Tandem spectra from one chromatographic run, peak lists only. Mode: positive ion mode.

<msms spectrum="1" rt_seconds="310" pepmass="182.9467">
<productMz>151.0704 153.9618 160.8570 165.9856 166.1123 166.9580 167.0126 178.9939</productMz>
<ab>91 100 53 58 60 56 91 56</ab>
</msms>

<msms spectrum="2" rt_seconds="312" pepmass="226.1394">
<productMz>163.1481 164.1488 173.1306 180.1734 181.1605 181.1762 184.9845 186.9555 186.9852 198.1831 208.1690 209.1457 209.1694 209.1799</productMz>
<ab>12 3 4 42 4 3 3 14 6 7 100 2 13 5</ab>
</msms>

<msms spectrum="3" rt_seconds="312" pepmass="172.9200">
<productMz>149.9822 153.9974 154.9878 155.0347 158.0025 159.0107</productMz>
<ab>5 3 3 6 100 8</ab>
</msms>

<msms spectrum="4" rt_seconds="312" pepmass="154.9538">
<productMz>153.9942 154.0667 154.0893 154.1105 154.1157 154.1553 154.9889 155.0713 155.0838 155.1007 155.1104 155.1298</productMz>
<ab>11 4 3 4 8 3 100 4 15 4 12 11</ab>
</msms>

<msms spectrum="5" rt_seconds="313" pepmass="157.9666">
<productMz>156.9567 156.9703 156.9945 157.0045 157.0502 157.0619 157.0723 157.0888 157.1013 157.1341 157.1704 157.9966 158.0038 158.0394 158.0957 158.1388 158.1558 158.1947</productMz>
<ab>1 3 1 2 2 2 2 2 3 1 1 16 36 2 100 1 9 3</ab>
</msms>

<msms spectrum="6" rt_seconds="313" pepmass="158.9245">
<productMz>156.9547 157.0918</productMz>
<ab>68 100</ab>
</msms>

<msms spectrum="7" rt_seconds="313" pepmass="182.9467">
<productMz>152.9793 165.0548 165.9267 167.0084 169.0152 171.8085</productMz>
<ab>74 72 85 100 74 85</ab>
</msms>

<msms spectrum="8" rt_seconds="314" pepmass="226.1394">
<productMz>163.1502 164.1172 166.0572 166.9809 168.0628 168.9751 180.1735 182.9610 183.9322 183.9590 183.9687 183.9854 184.0270 184.9508 184.9635 184.9825 185.0072 186.9471 186.9561 186.9808 187.0008 187.9575 188.0237 188.0469 188.0529 207.9917 208.1683 209.1433 223.7808 226.1398</productMz>
<ab>9 12 17 10 10 12 45 14 15 17 22 18 48 24 15 50 13 66 100 31 15 27 9 12 22 12 84 15 11 24</ab>
</msms>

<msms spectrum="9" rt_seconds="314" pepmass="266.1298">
<productMz>155.1444 184.0195 184.0299 184.9597 185.8819 187.0508 187.9786 199.1355 209.1245 223.9035 224.0304 224.8897 224.9905 225.0492 226.8850 226.9175 226.9626 227.0893 227.9603 228.8741 229.0589 233.2315 243.0917 247.2371 260.1217</productMz>
<ab>21 41 100 22 27 13 23 31 18 38 15 17 14 14 17 11 14 17 12 13 14 13 17 16 27</ab>
</msms>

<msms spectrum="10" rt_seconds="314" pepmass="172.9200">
<productMz>151.9534 154.0470 155.0835 156.0832 157.0649 158.0015</productMz>
<ab>3 4 6 6 3 100</ab>
</msms>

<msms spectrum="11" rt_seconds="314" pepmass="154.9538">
<productMz>152.1407</productMz>
<ab>100</ab>
</msms>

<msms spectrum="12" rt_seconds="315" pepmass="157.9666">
<productMz>157.0068 157.0408 157.0849 157.0976 157.1037 158.0021 158.0955 158.1290 158.1480 158.1539</productMz>
<ab>1 1 3 3 2 41 100 1 3 10</ab>
</msms>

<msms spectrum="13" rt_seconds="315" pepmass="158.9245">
<productMz>158.0009 158.0955 158.1557 158.9521 158.9624 158.9972 159.0726 159.0846 159.1002 159.1179</productMz>
<ab>58 100 10 1 3 1 4 3 11 11</ab>
</msms>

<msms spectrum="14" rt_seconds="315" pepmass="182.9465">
<productMz>159.9702 165.0503 165.1304 165.9237 165.9750</productMz>
<ab>70 100 56 70 72</ab>
</msms>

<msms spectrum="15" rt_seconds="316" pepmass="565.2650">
<productMz>199.1389 441.8050 547.3090 548.2913 548.3112 548.3266 548.3557</productMz>
<ab>4 4 100 9 13 8 5</ab>
</msms>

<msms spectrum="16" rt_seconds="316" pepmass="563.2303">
<productMz>171.1525 244.1642 276.2055 285.1048 322.9162 377.4669 442.8014 547.3110 548.2906 548.3134</productMz>
<ab>2 3 2 2 2 2 2 100 5 21</ab>
</msms>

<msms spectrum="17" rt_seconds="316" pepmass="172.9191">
<productMz>154.9878 156.1422 157.1040 157.9925 158.0036 159.0985 170.8314</productMz>
<ab>4 7 7 14 100 5 13</ab>
</msms>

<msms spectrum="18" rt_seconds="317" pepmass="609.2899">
<productMz>591.3381 592.3332 592.3535 593.3217</productMz>
<ab>100 24 11 4</ab>
</msms>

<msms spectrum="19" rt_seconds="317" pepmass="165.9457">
<productMz>155.9724</productMz>
<ab>100</ab>
</msms>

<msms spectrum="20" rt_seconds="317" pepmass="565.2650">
<productMz>199.1271 199.1377 219.0783 226.1796 256.0765 284.1555 305.1664 314.2444 336.9908 342.7899 363.1473 366.1702 391.1745 395.8047 397.3458 402.2296 423.1705 442.7998 456.8459 457.5097 484.5598 486.3335 488.5629 547.2939 547.3112 547.3372 548.3129 550.3315 552.0958 565.2726</productMz>
<ab>11 26 9 4 5 5 6 6 4 4 4 6 7 4 5 4 5 5 4 6 6 5 5 29 100 38 12 4 6 34</ab>
</msms>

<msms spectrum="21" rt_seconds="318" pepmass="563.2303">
<productMz>172.0082 199.1265 255.0784 280.1210 285.0948 285.1042 331.1297 342.1051 346.1283 363.2603 375.1905 377.2413 401.4310 403.9794 417.8311 434.9658 439.5255 439.8111 441.7881 443.8080 450.9380 463.7295 469.2671 478.8430 481.7887 493.2531 521.2711 530.0416 547.2801 547.3119 547.3547 548.2952 548.3228 548.3481 549.3315 556.0126</productMz>
<ab>3 3 5 3 4 3 5 6 5 6 5 5 6 8 5 4 6 5 7 15 5 6 4 10 3 5 6 4 9 100 10 6 4 6 4 4</ab>
</msms>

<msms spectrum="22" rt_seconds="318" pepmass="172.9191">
<productMz>152.0455 152.0974 153.9972 155.0262 155.0845 155.9845 157.9795 158.0017 159.0121 159.1095</productMz>
<ab>4 4 14 7 4 10 7 100 8 4</ab>
</msms>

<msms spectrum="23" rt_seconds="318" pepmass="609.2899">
<productMz>267.9934 281.0328 334.1587 383.9732 385.9601 409.1711 477.5412 486.0733 579.9535 591.3385 592.3362 592.3653 593.3174 594.3194 609.2823</productMz>
<ab>2 3 2 3 2 6 2 3 3 100 18 5 3 3 8</ab>
</msms>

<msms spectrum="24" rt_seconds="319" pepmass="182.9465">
<productMz>156.0787 163.1053 164.0617 164.1139 165.0515 179.9977</productMz>
<ab>55 69 83 49 94 100</ab>
</msms>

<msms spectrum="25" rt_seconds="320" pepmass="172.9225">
<productMz>152.9674 154.0927 156.0247 156.0750 157.1151 158.0027 158.9561</productMz>
<ab>3 3 3 4 6 100 3</ab>
</msms>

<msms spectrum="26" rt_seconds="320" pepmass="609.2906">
<productMz>199.1255 284.0114 330.9316 332.8105 342.7840 347.8286 359.8322 379.0773 386.1837 400.9563 401.2106 410.1823 417.8623 434.3410 441.6738 444.8303 447.9236 453.0908 459.1986 462.3568 478.6808 485.9895 503.4165 507.1325 511.9325 514.7781 526.9393 536.3046 545.2313 551.6759 581.4089 591.3279 591.3439 592.3385 592.3630 609.2978</productMz>
<ab>28 7 8 14 7 10 9 16 10 10 11 8 7 9 7 8 8 7 11 11 7 8 13 8 10 16 7 12 8 9 14 36 100 8 15 45</ab>
</msms>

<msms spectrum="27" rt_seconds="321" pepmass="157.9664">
<productMz>152.0665</productMz>
<ab>100</ab>
</msms>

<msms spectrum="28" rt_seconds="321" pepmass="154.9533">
<productMz>153.9523 153.9619 153.9967 154.0136 154.0186 154.0826 154.1609 154.9664 154.9904 155.0158 155.0591 155.0752 155.0834 155.0959 155.1216 155.1482</productMz>
<ab>4 12 13 13 5 4 15 4 100 4 4 16 10 9 17 4</ab>
</msms>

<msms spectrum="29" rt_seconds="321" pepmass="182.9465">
<productMz>154.1803</productMz>
<ab>100</ab>
</msms>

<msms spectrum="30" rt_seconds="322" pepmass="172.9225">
<productMz>154.9627 154.9733 155.0649 157.0998 158.0015 158.0902 158.1087 159.1061</productMz>
<ab>7 5 8 10 100 5 6 7</ab>
</msms>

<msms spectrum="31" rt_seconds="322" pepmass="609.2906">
<productMz>254.9334 267.0014 268.9876 301.0533 306.0023 306.7575 306.8415 359.7279 363.2188 369.0694 381.7127 390.7096 399.8289 445.0903 445.1733 471.9773 487.6519 504.4266 510.2108 510.8388 519.4335 521.1158 528.9692 529.0619 533.9300 545.1525 550.0438 554.0326 556.3543 565.8000 571.2652 581.8817 591.3055 591.3318 592.3457 609.2957</productMz>
<ab>16 15 13 21 13 25 12 17 13 29 16 14 26 14 16 15 14 26 14 16 17 16 25 13 15 22 13 15 18 14 14 14 13 56 100 35</ab>
</msms>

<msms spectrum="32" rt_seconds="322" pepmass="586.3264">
<productMz>199.0846 199.1322 200.1358 203.0949 265.0216 271.1618 277.0926 281.0060 285.0464 285.9270 292.0324 297.0331 302.0759 311.2314 337.1035 346.7910 347.1500 375.1102 386.9873 413.1779 419.2549 424.0464 430.0089 437.3015 461.2583 462.9379 469.7125 473.0857 475.2282 480.2256 482.0851 499.1241 505.0141 507.4135 533.2656 544.5488</productMz>
<ab>3 100 31 3 3 3 3 3 6 3 5 4 3 3 3 5 7 3 6 3 4 3 3 3 4 4 3 3 3 5 3 3 3 3 4 3</ab>
</msms>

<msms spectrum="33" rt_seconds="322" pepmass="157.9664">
<productMz>156.9622 156.9940 157.0377 157.0598 157.0813 157.1016 158.0029 158.0470 158.0968 158.1173 158.1546 158.1654</productMz>
<ab>1 1 1 1 8 8 47 3 100 3 11 3</ab>
</msms>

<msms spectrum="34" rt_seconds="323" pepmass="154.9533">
<productMz>153.9582 153.9929 154.0660 154.0763 154.1181 154.9581 154.9901 155.0631 155.0830 155.1047 155.1151 155.1274 155.1482 155.1559</productMz>
<ab>4 4 9 9 5 5 100 19 23 18 16 13 4 5</ab>
</msms>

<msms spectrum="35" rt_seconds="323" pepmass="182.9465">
<productMz>153.1005 155.1571 169.0242</productMz>
<ab>83 93 100</ab>
</msms>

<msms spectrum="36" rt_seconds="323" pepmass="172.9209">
<productMz>154.9899 156.0314 158.0032 158.0954 158.1112 158.9556 158.9659 159.0768 165.2169</productMz>
<ab>8 5 100 4 4 12 4 4 8</ab>
</msms>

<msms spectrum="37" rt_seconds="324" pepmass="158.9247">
<productMz>153.9920</productMz>
<ab>100</ab>
</msms>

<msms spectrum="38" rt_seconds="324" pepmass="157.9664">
<productMz>156.9880 157.0085 157.0555 157.0623 157.0813 157.0896 157.1084 157.1213 158.0023 158.0950 158.1503 158.1578</productMz>
<ab>2 1 1 1 1 3 2 1 45 100 5 12</ab>
</msms>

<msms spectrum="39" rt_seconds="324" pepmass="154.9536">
<productMz>152.1101 152.8637</productMz>
<ab>100 49</ab>
</msms>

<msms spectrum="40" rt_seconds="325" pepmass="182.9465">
<productMz>153.0105 163.0814 165.0915 167.0199 168.0354 171.1036 172.7906</productMz>
<ab>48 46 45 100 55 46 48</ab>
</msms>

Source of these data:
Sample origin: Zostera marina
Material: leaf
Extract: surface-free whole leaf, methanol ASE
Method: UPLC-QTOF DDA MS/MS, 1 uL injection
Data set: Zostera 171106 CDWpeak 150-1200mz
MassIVE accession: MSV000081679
